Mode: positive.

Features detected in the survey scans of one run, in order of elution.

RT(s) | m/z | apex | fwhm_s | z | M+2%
836 | 341.266 | 1.6e1 | 6 | - | -
836 | 707.491 | 1.6e1 | 5 | - | -
836 | 524.506 | 1.5e1 | 7 | - | -
836 | 483.273 | 1.7e1 | 4 | - | -
836 | 140.953 | 1.6e1 | 10 | - | -
836 | 385.289 | 1.5e1 | 6 | - | -
837 | 158.964 | 3.1e1 | 16 | - | -
837 | 575.397 | 1.4e1 | 6 | - | -
837 | 795.554 | 1.3e1 | 2 | - | -
837 | 244.891 | 1.3e1 | 5 | - | -
837 | 605.571 | 1.0e1 | 4 | - | -
838 | 594.584 | 1.1e1 | 3 | - | -
838 | 140.995 | 5.5e1 | 24 | - | -
838 | 312.259 | 2.8e1 | 10 | - | -
838 | 117.959 | 1.4e1 | 4 | - | -
838 | 156.987 | 1.3e1 | 7 | - | -
839 | 145.953 | 3.1e1 | 4 | - | -
839 | 101.070 | 2.9e1 | 7 | - | -
839 | 506.267 | 2.4e1 | 4 | - | -
839 | 101.007 | 1.2e1 | 8 | - | -
839 | 186.982 | 3.6e1 | 7 | - | -
839 | 115.964 | 3.5e1 | 33 | - | -
839 | 450.407 | 1.6e1 | 3 | - | -
840 | 447.251 | 3.4e1 | 8 | - | -
840 | 241.888 | 1.9e1 | 4 | - | -
840 | 570.446 | 1.5e1 | 5 | - | -
840 | 223.990 | 4.3e1 | 15 | - | -
840 | 284.912 | 2.3e1 | 9 | - | -
840 | 137.963 | 1.5e1 | 4 | - | -
840 | 313.904 | 1.3e1 | 5 | - | -
841 | 245.874 | 1.9e1 | 10 | - | -
841 | 101.071 | 3.5e1 | 8 | - | -
841 | 256.918 | 2.1e1 | 4 | - | -
841 | 483.271 | 1.9e1 | 3 | - | -
841 | 492.446 | 1.3e1 | 6 | - | -
842 | 566.562 | 1.7e1 | 5 | - | -
842 | 101.507 | 1.5e1 | 11 | - | -
842 | 619.423 | 1.2e1 | 8 | - | -
842 | 505.247 | 5.7e1 | 6 | - | -
842 | 578.552 | 1.8e1 | 6 | - | -
843 | 270.091 | 1.3e1 | 8 | - | -
843 | 101.507 | 1.5e1 | 11 | - | -
844 | 145.957 | 4.7e1 | 8 | - | -
844 | 144.986 | 1.4e1 | 4 | - | -
844 | 579.566 | 1.2e1 | 6 | - | -
844 | 182.963 | 7.2e1 | 13 | - | -
844 | 508.466 | 1.3e1 | 4 | - | -
845 | 110.018 | 2.9e1 | 29 | - | -
845 | 660.632 | 1.2e1 | 4 | - | -
845 | 596.617 | 1.2e1 | 4 | - | -
845 | 606.578 | 1.1e1 | 6 | - | -
845 | 399.305 | 2.7e1 | 9 | - | -
845 | 575.405 | 1.6e1 | 5 | - | -
846 | 140.992 | 5.6e1 | 6 | - | -
846 | 510.495 | 1.4e1 | 5 | - | -
846 | 286.904 | 1.2e1 | 12 | - | -
846 | 795.541 | 1.2e1 | 4 | - | -
846 | 101.010 | 1.1e1 | 3 | - | -
846 | 480.453 | 2.3e1 | 4 | - | -
846 | 245.881 | 2.1e1 | 3 | - | -
846 | 530.454 | 1.1e1 | 2 | - | -
847 | 241.889 | 2.1e1 | 4 | - | -
847 | 144.979 | 1.8e1 | 4 | - | -
847 | 117.961 | 1.5e1 | 6 | - | -
848 | 140.956 | 1.5e1 | 9 | - | -
848 | 602.550 | 1.3e1 | 3 | - | -
848 | 114.014 | 1.2e1 | 7 | - | -
848 | 452.421 | 1.8e1 | 3 | - | -
848 | 113.963 | 1.4e1 | 5 | - | -
848 | 256.911 | 1.2e1 | 6 | - | -
849 | 112.517 | 4.4e1 | 54 | - | -
849 | 355.281 | 2.0e1 | 4 | - | -
849 | 101.511 | 1.2e1 | 4 | - | -
849 | 158.964 | 2.4e1 | 3 | - | -
849 | 590.565 | 1.3e1 | 4 | - | -
850 | 399.310 | 3.2e1 | 7 | - | -
850 | 550.529 | 1.6e1 | 6 | - | -
851 | 111.520 | 6.5e1 | 62 | - | -
851 | 142.987 | 2.6e1 | 6 | - | -
852 | 101.069 | 2.8e1 | 7 | - | -
852 | 245.878 | 2.6e1 | 5 | - | -
852 | 243.883 | 5.4e1 | 6 | - | -
852 | 156.992 | 1.1e1 | 3 | - | -
853 | 141.954 | 2.7e1 | 6 | - | -
853 | 355.275 | 2.4e1 | 3 | - | -
853 | 594.597 | 1.6e1 | 7 | - | -
853 | 100.956 | 1.0e1 | 4 | - | -
853 | 531.369 | 1.2e1 | 6 | - | -
853 | 676.670 | 1.0e1 | 5 | - | -
854 | 145.953 | 3.0e1 | 6 | - | -
854 | 534.492 | 1.6e1 | 9 | - | -
854 | 602.560 | 1.4e1 | 9 | - | -
854 | 101.007 | 1.2e1 | 9 | - | -
855 | 607.596 | 1.3e1 | 4 | - | -
855 | 427.383 | 1.2e1 | 4 | - | -
855 | 178.992 | 1.1e1 | 4 | - | -
855 | 466.432 | 2.4e1 | 6 | - | -
856 | 141.982 | 5.3e1 | 6 | - | -
856 | 478.441 | 2.3e1 | 6 | - | -
856 | 538.537 | 1.7e1 | 5 | - | -
857 | 143.958 | 6.3e1 | 4 | - | -
857 | 560.511 | 2.0e1 | 3 | - | -
857 | 540.544 | 2.0e1 | 6 | - | -
857 | 113.961 | 1.3e1 | 3 | - | -
857 | 584.435 | 1.1e1 | 3 | - | -
858 | 144.981 | 2.3e1 | 7 | - | -
858 | 490.441 | 1.9e1 | 6 | - | -
858 | 540.553 | 1.6e1 | 5 | - | -
858 | 182.962 | 6.8e1 | 7 | 1 | -
859 | 622.616 | 2.2e1 | 4 | - | -
859 | 284.911 | 3.1e1 | 8 | - | -
859 | 110.018 | 2.2e1 | 11 | - | -
859 | 568.580 | 1.8e1 | 5 | - | -
859 | 616.577 | 1.3e1 | 3 | - | -
859 | 546.488 | 1.2e1 | 5 | - | -
860 | 492.458 | 2.4e1 | 4 | - | -
860 | 548.518 | 2.1e1 | 8 | 1 | -
860 | 522.492 | 1.8e1 | 5 | - | -
860 | 564.553 | 1.7e1 | 5 | - | -
860 | 504.452 | 1.5e1 | 9 | - | -
860 | 593.569 | 1.0e1 | 8 | - | -
860 | 552.547 | 2.5e1 | 9 | - | -
860 | 604.586 | 1.8e1 | 4 | - | -
860 | 582.589 | 1.5e1 | 9 | - | -
861 | 245.878 | 2.8e1 | 7 | - | -
861 | 496.471 | 2.6e1 | 4 | - | -
861 | 578.574 | 2.3e1 | 5 | - | -
861 | 554.560 | 2.0e1 | 7 | - | -
861 | 518.470 | 1.8e1 | 8 | - | -
861 | 562.529 | 1.6e1 | 10 | - | -
861 | 101.502 | 1.5e1 | 4 | - | -
861 | 605.578 | 1.0e1 | 4 | - | -
861 | 400.314 | 1.0e1 | 3 | - | -
861 | 452.415 | 2.4e1 | 3 | - | -
862 | 140.995 | 6.3e1 | 18 | - | -
862 | 466.435 | 2.7e1 | 8 | - | -
862 | 520.485 | 2.5e1 | 11 | - | -
862 | 580.569 | 2.2e1 | 6 | - | -
862 | 468.449 | 2.2e1 | 5 | - | -
862 | 144.981 | 2.0e1 | 4 | - | -
862 | 508.477 | 1.7e1 | 6 | - | -
862 | 479.449 | 1.3e1 | 3 | - | -
862 | 526.423 | 1.3e1 | 8 | - | -
862 | 584.488 | 1.3e1 | 6 | - | -
862 | 185.982 | 1.1e1 | 4 | - | -
863 | 494.472 | 2.2e1 | 6 | - | -
863 | 595.599 | 1.6e1 | 5 | - | -
863 | 526.435 | 1.6e1 | 4 | - | -
863 | 644.617 | 1.5e1 | 7 | - | -
863 | 512.507 | 1.4e1 | 3 | - | -
863 | 674.637 | 1.3e1 | 4 | - | -
863 | 421.356 | 1.0e1 | 5 | - | -
863 | 117.958 | 1.6e1 | 7 | - | -
863 | 247.883 | 1.1e1 | 3 | - | -
863 | 291.879 | 1.0e1 | 4 | - | -
864 | 186.982 | 4.4e1 | 8 | - | -
864 | 293.899 | 1.0e1 | 4 | - | -
864 | 443.340 | 3.1e1 | 6 | - | -
864 | 620.602 | 2.0e1 | 7 | - | -
864 | 588.562 | 1.7e1 | 5 | - | -
865 | 145.959 | 3.1e1 | 9 | - | -
865 | 540.540 | 2.4e1 | 4 | - | -
865 | 582.598 | 1.6e1 | 4 | - | -
865 | 158.960 | 1.7e1 | 5 | - | -
866 | 574.536 | 2.2e1 | 5 | - | -
866 | 526.524 | 2.1e1 | 4 | - | -
866 | 650.664 | 1.9e1 | 6 | - | -
866 | 154.967 | 1.4e1 | 4 | - | -
866 | 355.280 | 2.9e1 | 13 | - | -
866 | 482.457 | 2.9e1 | 7 | - | -
866 | 550.524 | 2.8e1 | 7 | - | -
866 | 100.011 | 2.6e1 | 20 | - | -
866 | 538.538 | 2.3e1 | 4 | - | -
866 | 651.641 | 1.1e1 | 5 | - | -
867 | 137.966 | 2.1e1 | 4 | - | -
867 | 542.547 | 1.1e1 | 4 | - | -
867 | 586.527 | 1.0e1 | 5 | - | -
868 | 464.432 | 2.1e1 | 4 | - | -
868 | 579.573 | 1.3e1 | 3 | - | -
868 | 223.989 | 4.8e1 | 29 | - | -
868 | 101.009 | 1.7e1 | 4 | - | -
868 | 183.960 | 1.5e1 | 5 | - | -
868 | 113.968 | 1.2e1 | 5 | - | -
869 | 592.574 | 2.4e1 | 3 | - | -
869 | 602.560 | 1.6e1 | 6 | - | -
869 | 635.633 | 1.2e1 | 5 | - | -
869 | 243.884 | 5.2e1 | 14 | - | -
869 | 113.015 | 3.9e1 | 24 | - | -
870 | 142.990 | 2.3e1 | 5 | - | -
870 | 620.613 | 2.1e1 | 4 | - | -
870 | 607.599 | 1.4e1 | 2 | - | -
870 | 564.547 | 2.7e1 | 11 | - | -
870 | 454.441 | 2.1e1 | 9 | - | -
871 | 604.575 | 1.9e1 | 6 | - | -
871 | 610.615 | 1.6e1 | 3 | - | -
871 | 546.498 | 2.0e1 | 4 | - | -
871 | 154.968 | 1.5e1 | 7 | - | -
871 | 117.959 | 1.0e1 | 4 | - | -
872 | 566.568 | 2.8e1 | 4 | - | -
872 | 101.007 | 1.3e1 | 4 | - | -
